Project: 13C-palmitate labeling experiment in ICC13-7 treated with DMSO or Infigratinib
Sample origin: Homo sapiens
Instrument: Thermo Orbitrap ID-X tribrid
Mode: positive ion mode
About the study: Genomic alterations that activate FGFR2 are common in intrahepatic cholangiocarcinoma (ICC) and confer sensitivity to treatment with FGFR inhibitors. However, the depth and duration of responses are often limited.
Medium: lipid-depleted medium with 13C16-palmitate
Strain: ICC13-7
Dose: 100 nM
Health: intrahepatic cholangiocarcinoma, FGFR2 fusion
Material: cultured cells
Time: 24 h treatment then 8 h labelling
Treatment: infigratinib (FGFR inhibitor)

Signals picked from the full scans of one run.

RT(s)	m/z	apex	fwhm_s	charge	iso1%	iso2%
549	413.184	8.5e4	51	1	14	-
549	425.184	7.9e4	46	1	21	30
549	416.373	3.3e4	42	1	34	-
549	439.071	2.4e4	37	-	-	-
549	406.210	2.2e4	23	-	-	-
549	433.190	2.2e4	42	-	-	-
549	427.137	1.8e4	47	-	-	-
549	421.147	1.7e4	42	-	-	-
549	435.132	1.4e4	46	-	-	-
549	400.244	1.3e4	37	-	-	-
549	432.152	1.3e4	42	-	-	-
549	417.134	1.3e4	37	-	-	-
549	436.342	1.2e4	37	-	-	-
549	403.108	1.2e4	32	-	-	-
549	427.149	1.0e4	28	-	-	-
549	403.217	8.5e3	46	-	-	-
549	438.234	7.0e3	37	-	-	-
549	420.226	6.9e3	52	-	-	-
549	438.074	4.2e3	42	-	-	-
549	412.113	4.0e3	32	-	-	-
549	431.249	3.8e3	42	-	-	-
553	433.201	7.6e6	23	1	14	1
553	427.161	2.7e6	37	1	13	3
553	409.150	4.5e5	46	1	16	4
553	434.199	2.7e5	23	1	23	4
553	415.216	4.8e4	27	1	16	-
553	413.139	2.0e4	47	-	-	-
553	428.192	1.9e4	23	-	-	-
553	405.141	1.0e4	46	-	-	-
553	402.215	8.4e3	37	-	-	-
553	373.169	6.5e3	46	1	13	-
553	361.169	6.1e3	23	1	10	-
553	422.195	5.8e3	37	-	-	-
553	217.104	8.7e2	18	-	-	-
558	408.149	6.4e5	27	-	-	-
558	426.160	3.5e5	27	1	16	26
558	407.153	1.4e5	27	1	29	-
558	422.165	9.0e4	27	1	11	-
558	425.163	8.4e4	27	1	27	66
558	423.205	3.6e4	51	-	-	-
